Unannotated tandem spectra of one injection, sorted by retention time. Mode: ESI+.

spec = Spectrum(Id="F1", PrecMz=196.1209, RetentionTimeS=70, mz=[98.981, 103.052, 108.998, 116.072, 120.080, 130.089, 147.111, 153.965], y=[18, 21, 7, 23, 100, 39, 23, 30])

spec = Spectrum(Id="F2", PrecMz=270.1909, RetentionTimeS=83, mz=[120.953, 211.154, 212.132, 253.175, 270.193], y=[5, 16, 3, 8, 100])

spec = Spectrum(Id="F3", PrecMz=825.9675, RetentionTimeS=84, mz=[159.090, 188.064, 205.098, 238.960, 245.888, 263.903, 270.940, 272.934, 319.931, 321.901, 337.896, 339.905, 345.934, 357.900, 381.942, 402.460, 429.969, 433.953, 482.988, 539.926, 559.935, 561.941, 579.920, 581.958, 621.973, 622.025, 622.432, 693.974, 694.965, 695.950, 705.266, 789.989, 815.992, 821.948, 822.004, 825.969], y=[5, 6, 4, 5, 5, 5, 4, 5, 4, 4, 21, 4, 5, 6, 5, 3, 5, 4, 5, 4, 4, 4, 4, 6, 4, 22, 4, 8, 3, 5, 4, 4, 4, 5, 7, 100])

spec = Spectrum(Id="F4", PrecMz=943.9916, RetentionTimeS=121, mz=[90.989, 207.818, 216.919, 226.953, 242.100, 263.210, 278.085, 283.105, 287.016, 295.859, 303.053, 307.032, 332.712, 336.719, 346.039, 348.116, 357.214, 423.159, 423.968, 425.030, 426.068, 445.001, 453.928, 476.207, 516.169, 598.361, 655.266, 680.106, 685.176, 705.342, 708.075, 780.091, 783.613, 789.997, 908.077, 943.994], y=[3, 3, 11, 12, 9, 3, 15, 7, 7, 3, 8, 3, 3, 3, 4, 8, 7, 5, 6, 4, 17, 10, 12, 6, 3, 7, 12, 9, 11, 6, 5, 8, 3, 3, 9, 100])

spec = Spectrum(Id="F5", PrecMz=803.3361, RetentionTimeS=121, mz=[132.169, 135.901, 170.115, 222.276, 261.126, 266.276, 268.952, 280.110, 283.106, 283.832, 284.055, 284.113, 285.130, 286.037, 300.072, 304.672, 317.084, 325.132, 330.880, 351.020, 410.142, 455.119, 481.061, 498.923, 505.159, 515.772, 541.204, 543.187, 549.047, 605.490, 617.077, 654.695, 724.252], y=[4, 4, 4, 4, 6, 4, 5, 6, 100, 3, 10, 49, 10, 7, 5, 4, 13, 12, 4, 12, 13, 7, 9, 6, 10, 4, 9, 7, 4, 4, 13, 4, 7])

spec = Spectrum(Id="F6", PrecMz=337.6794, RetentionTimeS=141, mz=[101.072, 129.072, 130.056, 143.118, 144.116, 146.089, 147.047, 147.079, 149.081, 171.093, 171.113, 172.024, 198.123, 202.124, 226.126, 227.098, 233.122, 234.138, 244.130, 245.132, 261.115, 268.157, 285.879, 298.172, 302.172, 303.117, 336.158], y=[6, 4, 5, 40, 6, 7, 6, 10, 5, 4, 32, 5, 4, 4, 7, 4, 10, 5, 100, 12, 4, 5, 6, 4, 5, 3, 4])

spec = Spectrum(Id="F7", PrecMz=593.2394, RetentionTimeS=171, mz=[104.060, 115.090, 126.057, 166.058, 166.080, 189.088, 199.090, 210.999, 213.156, 214.117, 223.158, 226.120, 233.122, 244.168, 263.141, 272.136, 274.135, 276.110, 295.115, 319.097, 320.121, 343.187, 352.051, 352.083, 363.188, 380.207, 396.206, 411.189, 452.307, 459.194, 471.258, 483.224, 527.235, 590.293, 590.365, 593.246], y=[12, 11, 13, 10, 10, 12, 11, 8, 8, 10, 9, 14, 9, 17, 12, 13, 8, 12, 6, 6, 7, 9, 6, 10, 7, 7, 6, 13, 7, 6, 12, 7, 13, 16, 13, 100])

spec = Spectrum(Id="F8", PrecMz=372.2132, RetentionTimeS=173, mz=[86.101, 87.056, 101.069, 133.061, 156.079, 159.046, 169.109, 183.143, 187.107, 187.130, 195.115, 197.104, 205.092, 213.085, 214.128, 218.125, 223.149, 229.163, 230.118, 245.100, 246.128, 258.133, 262.150, 266.223, 268.160, 274.119, 278.150, 286.170, 294.153, 301.132, 315.168, 320.703, 329.114, 365.229, 369.247, 370.188], y=[21, 27, 18, 26, 19, 19, 26, 15, 16, 15, 23, 24, 19, 19, 100, 15, 16, 16, 75, 20, 16, 26, 24, 23, 16, 15, 46, 85, 21, 16, 19, 30, 15, 14, 18, 18])

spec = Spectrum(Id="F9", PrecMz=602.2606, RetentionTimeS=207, mz=[116.075, 186.087, 197.123, 211.145, 217.125, 218.136, 229.160, 231.110, 243.085, 245.127, 246.130, 263.140, 274.088, 308.197, 315.197, 326.207, 330.858, 334.169, 340.140, 342.680, 344.957, 357.206, 360.195, 361.201, 368.164, 381.190, 449.225, 459.209, 476.276, 487.199, 488.222, 504.318, 550.349, 555.375, 556.236, 602.259], y=[38, 16, 24, 22, 72, 24, 19, 16, 34, 98, 26, 20, 17, 16, 19, 20, 17, 16, 68, 16, 15, 15, 87, 17, 20, 18, 18, 46, 17, 93, 21, 15, 21, 15, 18, 100])

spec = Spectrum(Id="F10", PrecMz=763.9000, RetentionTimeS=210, mz=[147.074, 211.138, 217.131, 226.120, 227.106, 230.115, 233.125, 235.150, 244.131, 245.130, 246.131, 282.104, 337.223, 357.208, 360.191, 365.221, 507.258, 508.265, 628.356, 656.331, 657.332], y=[4, 6, 5, 5, 3, 3, 4, 6, 100, 18, 3, 4, 5, 4, 5, 5, 6, 3, 3, 13, 6])

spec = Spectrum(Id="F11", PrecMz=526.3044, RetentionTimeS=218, mz=[87.046, 106.052, 120.084, 126.055, 158.057, 158.086, 166.062, 167.073, 167.112, 169.075, 171.089, 175.093, 183.098, 215.145, 218.142, 225.124, 227.154, 230.157, 240.161, 267.151, 271.126, 291.924, 302.136, 312.168, 313.172, 331.160, 363.187, 366.235, 395.216, 396.236, 413.226, 414.164, 423.098, 465.185, 488.283, 526.303], y=[7, 6, 9, 5, 5, 5, 5, 5, 6, 6, 11, 8, 5, 19, 6, 8, 11, 11, 5, 12, 5, 7, 6, 9, 6, 6, 10, 5, 9, 7, 7, 7, 6, 5, 6, 100])

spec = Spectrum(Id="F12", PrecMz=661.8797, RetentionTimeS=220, mz=[170.048, 171.108, 172.118, 173.065, 197.113, 213.127, 227.095, 231.111, 245.115, 246.091, 246.120, 246.910, 261.162, 275.728, 291.131, 296.198, 298.172, 326.205, 337.231, 352.215, 359.183, 373.178, 377.220, 398.213, 398.248, 407.104, 461.199, 475.160, 487.261, 496.315, 510.220, 523.254, 555.316, 583.326, 584.330, 632.957], y=[6, 8, 7, 7, 10, 5, 5, 9, 100, 8, 15, 6, 5, 6, 5, 6, 13, 5, 7, 5, 6, 14, 7, 5, 16, 5, 7, 5, 6, 17, 5, 5, 9, 7, 9, 6])

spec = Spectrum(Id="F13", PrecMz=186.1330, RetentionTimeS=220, mz=[134.957, 144.180, 145.109, 162.008, 163.117, 164.117, 167.144, 181.124], y=[20, 7, 20, 12, 100, 46, 24, 28])

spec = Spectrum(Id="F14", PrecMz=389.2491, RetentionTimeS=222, mz=[75.062, 133.092, 150.895, 180.831, 181.037, 222.883, 245.039, 327.147, 337.700, 345.169, 364.856, 389.246], y=[5, 14, 3, 5, 5, 5, 17, 9, 5, 7, 8, 100])

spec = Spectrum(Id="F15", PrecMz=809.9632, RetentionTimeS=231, mz=[195.114, 228.134, 263.142, 264.143, 360.193, 361.194, 362.193, 459.264, 460.270, 621.327, 638.352], y=[3, 3, 18, 7, 100, 21, 6, 4, 4, 3, 4])

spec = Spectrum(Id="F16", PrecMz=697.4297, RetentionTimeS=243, mz=[167.113, 170.137, 193.112, 195.114, 211.125, 217.135, 225.138, 227.104, 244.137, 245.112, 255.140, 263.143, 279.169, 327.190, 342.180, 344.178, 354.196, 360.197, 376.228, 378.911, 402.204, 407.190, 422.239, 427.261, 428.195, 473.201, 473.277, 474.217, 474.277, 475.202, 535.960, 541.284, 590.348, 682.379, 683.372, 697.425], y=[20, 32, 28, 70, 15, 21, 17, 20, 15, 21, 22, 22, 29, 20, 17, 25, 20, 20, 56, 28, 17, 22, 17, 24, 20, 21, 64, 18, 100, 20, 17, 18, 19, 24, 16, 84])

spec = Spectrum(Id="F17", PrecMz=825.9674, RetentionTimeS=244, mz=[155.071, 217.132, 223.105, 228.913, 245.902, 265.886, 268.886, 280.162, 326.198, 340.153, 342.190, 360.191, 361.165, 391.241, 413.257, 487.951, 498.961, 515.287, 543.957, 549.216, 566.927, 579.940, 581.919, 599.344, 599.936, 608.310, 635.241, 671.197, 693.947, 694.968, 719.435, 720.359, 759.394, 769.287, 799.450, 825.962], y=[13, 9, 11, 9, 30, 13, 9, 15, 8, 12, 8, 25, 10, 9, 14, 12, 13, 9, 10, 8, 9, 11, 26, 7, 11, 9, 9, 15, 16, 12, 8, 7, 8, 9, 8, 100])

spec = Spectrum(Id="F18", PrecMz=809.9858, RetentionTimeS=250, mz=[217.137, 279.176, 308.206, 342.184, 376.226, 409.243, 473.276, 474.277, 475.283, 572.349, 622.388, 751.430, 752.427], y=[4, 4, 3, 5, 5, 4, 100, 29, 4, 7, 3, 5, 3])

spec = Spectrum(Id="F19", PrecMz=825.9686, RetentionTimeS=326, mz=[229.928, 241.078, 245.899, 247.085, 263.919, 265.903, 266.897, 271.235, 292.801, 299.918, 317.165, 319.921, 323.250, 324.212, 336.882, 337.906, 339.902, 362.018, 402.786, 416.210, 437.195, 445.378, 469.920, 480.000, 490.698, 556.208, 596.666, 706.023, 709.080, 728.513, 753.233, 767.008, 798.889, 825.960], y=[16, 5, 14, 7, 14, 13, 12, 13, 9, 13, 5, 11, 7, 5, 13, 13, 14, 10, 4, 5, 11, 6, 13, 8, 8, 5, 13, 6, 10, 5, 5, 6, 11, 100])

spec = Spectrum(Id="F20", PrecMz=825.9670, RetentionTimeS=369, mz=[225.934, 229.915, 236.955, 245.894, 247.933, 259.792, 262.874, 263.904, 265.905, 286.137, 303.945, 315.104, 317.894, 339.906, 357.908, 358.888, 372.783, 400.787, 442.233, 451.893, 469.802, 472.921, 495.957, 499.283, 548.964, 581.935, 582.931, 583.865, 598.968, 677.982, 693.952, 713.962, 767.460, 783.973, 807.626, 825.969], y=[11, 10, 10, 10, 7, 5, 10, 8, 16, 5, 6, 6, 10, 7, 10, 7, 6, 6, 10, 10, 17, 8, 10, 5, 6, 10, 11, 10, 8, 7, 12, 12, 8, 8, 11, 100])

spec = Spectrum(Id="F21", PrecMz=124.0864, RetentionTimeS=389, mz=[123.077, 123.091, 124.089], y=[8, 13, 100])

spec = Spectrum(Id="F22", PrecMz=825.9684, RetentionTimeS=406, mz=[102.041, 131.892, 226.090, 236.953, 245.903, 247.906, 264.885, 276.016, 277.071, 319.931, 335.172, 337.909, 358.861, 359.916, 360.883, 366.313, 387.927, 395.966, 419.681, 438.201, 447.005, 447.936, 465.981, 467.901, 469.938, 470.779, 503.272, 513.138, 567.210, 581.951, 693.941, 695.947, 695.992, 707.763, 813.987, 825.970], y=[4, 4, 7, 15, 12, 11, 13, 4, 4, 13, 13, 11, 16, 19, 8, 5, 4, 11, 4, 15, 5, 9, 6, 7, 12, 5, 12, 6, 9, 6, 21, 7, 10, 5, 5, 100])

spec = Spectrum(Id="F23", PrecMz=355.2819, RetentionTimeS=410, mz=[105.040, 110.906, 177.071, 197.041, 237.144, 247.222, 250.022, 290.974, 313.877, 314.288, 331.295, 331.328, 333.296, 338.338, 349.311, 353.249, 353.278, 355.286], y=[19, 23, 15, 6, 16, 7, 17, 6, 10, 12, 12, 13, 18, 17, 19, 14, 12, 100])

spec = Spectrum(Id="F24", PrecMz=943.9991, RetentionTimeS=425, mz=[257.928, 263.829, 295.118, 361.379, 428.703, 474.213, 513.291, 537.493, 569.208, 609.115, 673.377, 721.012, 836.038, 872.693, 874.497, 899.306, 912.763, 940.486, 941.403, 942.475, 943.990], y=[7, 7, 16, 11, 7, 14, 14, 12, 7, 14, 7, 9, 7, 14, 7, 13, 7, 5, 13, 8, 100])

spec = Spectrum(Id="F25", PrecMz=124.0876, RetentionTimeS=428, mz=[118.445, 124.088], y=[4, 100])

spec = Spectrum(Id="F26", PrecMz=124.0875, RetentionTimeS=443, mz=[81.069, 124.089], y=[17, 100])

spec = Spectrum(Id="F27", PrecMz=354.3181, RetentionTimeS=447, mz=[101.072, 131.086, 147.082, 194.907, 226.951, 275.833, 290.934, 313.297, 329.160, 331.246, 331.303, 332.306, 333.298, 335.104, 349.358], y=[12, 16, 14, 14, 7, 5, 6, 12, 11, 14, 100, 17, 16, 8, 17])

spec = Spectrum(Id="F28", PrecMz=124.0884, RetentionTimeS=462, mz=[93.071, 102.967, 124.088], y=[16, 2, 100])

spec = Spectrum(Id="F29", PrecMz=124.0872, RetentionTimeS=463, mz=[124.037, 124.088], y=[23, 100])

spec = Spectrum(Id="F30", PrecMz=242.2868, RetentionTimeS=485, mz=[85.966, 112.103, 242.286], y=[5, 5, 100])

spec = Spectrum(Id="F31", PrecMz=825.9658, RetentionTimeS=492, mz=[170.173, 184.894, 236.083, 254.865, 254.958, 274.938, 311.185, 316.946, 329.256, 335.912, 336.215, 364.041, 375.251, 376.819, 381.281, 409.930, 419.332, 432.908, 497.923, 516.263, 583.920, 606.429, 689.988, 693.949, 695.958, 789.996, 792.004, 825.961], y=[6, 20, 6, 7, 10, 12, 12, 6, 28, 13, 7, 7, 7, 6, 14, 15, 6, 15, 12, 15, 19, 6, 13, 17, 24, 17, 4, 100])

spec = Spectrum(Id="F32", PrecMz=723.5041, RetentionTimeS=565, mz=[138.125, 165.163, 191.182, 215.172, 236.209, 283.182, 299.258, 328.087, 345.181, 353.161, 362.728, 384.750, 415.132, 439.202, 440.214, 495.253, 496.271, 551.326, 551.505, 552.320, 552.511, 553.507, 554.541, 566.531, 607.404, 608.393, 621.415, 663.375, 663.453, 664.369, 664.450, 665.461, 675.371, 685.445, 686.438, 720.534], y=[5, 5, 5, 6, 5, 4, 15, 17, 5, 4, 4, 4, 4, 21, 7, 17, 5, 14, 100, 11, 33, 5, 5, 6, 11, 7, 5, 6, 24, 4, 10, 7, 4, 10, 4, 4])

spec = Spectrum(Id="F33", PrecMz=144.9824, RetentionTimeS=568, mz=[121.968, 131.963, 144.985], y=[100, 10, 70])

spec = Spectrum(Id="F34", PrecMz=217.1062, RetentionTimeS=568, mz=[90.974, 116.887, 117.961, 175.077, 217.105], y=[23, 7, 22, 19, 100])

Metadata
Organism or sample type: Staphylococcus aureus
MS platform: maXis
Preparation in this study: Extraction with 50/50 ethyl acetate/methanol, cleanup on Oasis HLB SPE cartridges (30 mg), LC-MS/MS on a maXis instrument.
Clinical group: atopic dermatitis
Extract: ethyl acetate/methanol 50/50, SPE Oasis HLB
Material: bacterial isolate extract
Project: Staphylococcus aureus with Solid Phase Extraction
